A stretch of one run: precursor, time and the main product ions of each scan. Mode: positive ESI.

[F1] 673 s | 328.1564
mz,intensity
103.041,23
143.070,40
147.063,13
163.092,11
191.092,15
208.942,18
235.114,28
265.128,100
275.148,46
281.974,12
282.034,22
283.172,35
311.136,81
328.156,25

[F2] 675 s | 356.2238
mz,intensity
143.071,44
187.087,8
187.097,8
222.000,13
222.970,11
231.125,8
266.990,23
267.997,61
275.147,100
282.048,13
293.150,22
309.926,9
311.168,21
356.219,40

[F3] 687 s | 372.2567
mz,intensity
73.049,3
89.060,5
133.086,15
177.112,9
221.138,4
239.148,4
266.998,11
267.999,28
282.055,5
327.199,100
355.063,3
356.069,58
372.254,49

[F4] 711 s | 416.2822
mz,intensity
89.060,4
133.086,17
177.109,15
221.135,4
265.167,2
283.179,5
327.200,6
371.226,100
416.285,50

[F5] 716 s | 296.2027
mz,intensity
89.057,13
133.087,29
158.972,47
166.012,18
184.021,26
208.020,49
233.131,100
233.148,54
235.011,22
250.005,22
250.030,34
251.154,62
279.173,24
296.200,27

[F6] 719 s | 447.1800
mz,intensity
73.048,2
147.065,4
149.064,2
207.034,2
209.034,2
326.979,4
341.015,12
342.018,10
343.015,59
389.177,4
429.076,2
431.085,11
447.180,100

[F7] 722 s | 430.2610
mz,intensity
103.037,12
131.067,3
133.083,6
133.087,7
177.119,6
191.080,4
191.097,12
251.147,2
339.189,30
342.020,33
367.190,11
385.209,100
430.257,12

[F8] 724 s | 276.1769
mz,intensity
104.072,6
158.973,4
183.966,5
187.982,6
188.018,4
188.982,13
189.981,3
200.959,8
214.021,3
218.022,15
229.992,4
235.010,8
258.092,5
276.181,100

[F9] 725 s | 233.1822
mz,intensity
113.965,20
128.950,52
140.986,43
141.959,47
143.002,16
146.001,15
146.970,13
158.967,23
170.117,20
186.994,100
187.029,13
188.128,20
192.008,14
215.031,17

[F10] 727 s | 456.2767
mz,intensity
133.084,7
151.092,7
155.068,6
199.097,7
261.139,8
273.131,15
363.159,6
367.195,6
393.185,6
409.949,6
411.191,5
411.224,100
439.193,13
456.271,21

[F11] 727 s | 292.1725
mz,intensity
122.082,13
158.973,47
160.023,14
160.948,15
175.972,12
188.011,41
188.983,97
190.027,19
204.009,16
234.019,97
234.054,14
243.873,13
274.166,100
292.175,77

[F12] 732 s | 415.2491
mz,intensity
73.066,2
89.060,65
131.068,7
133.086,100
161.131,2
175.094,3
177.112,58
221.139,12
283.173,4
327.194,10
327.213,2
371.230,12
397.234,2
415.249,91

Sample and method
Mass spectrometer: TripleTOF 5600
Run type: blank
Method: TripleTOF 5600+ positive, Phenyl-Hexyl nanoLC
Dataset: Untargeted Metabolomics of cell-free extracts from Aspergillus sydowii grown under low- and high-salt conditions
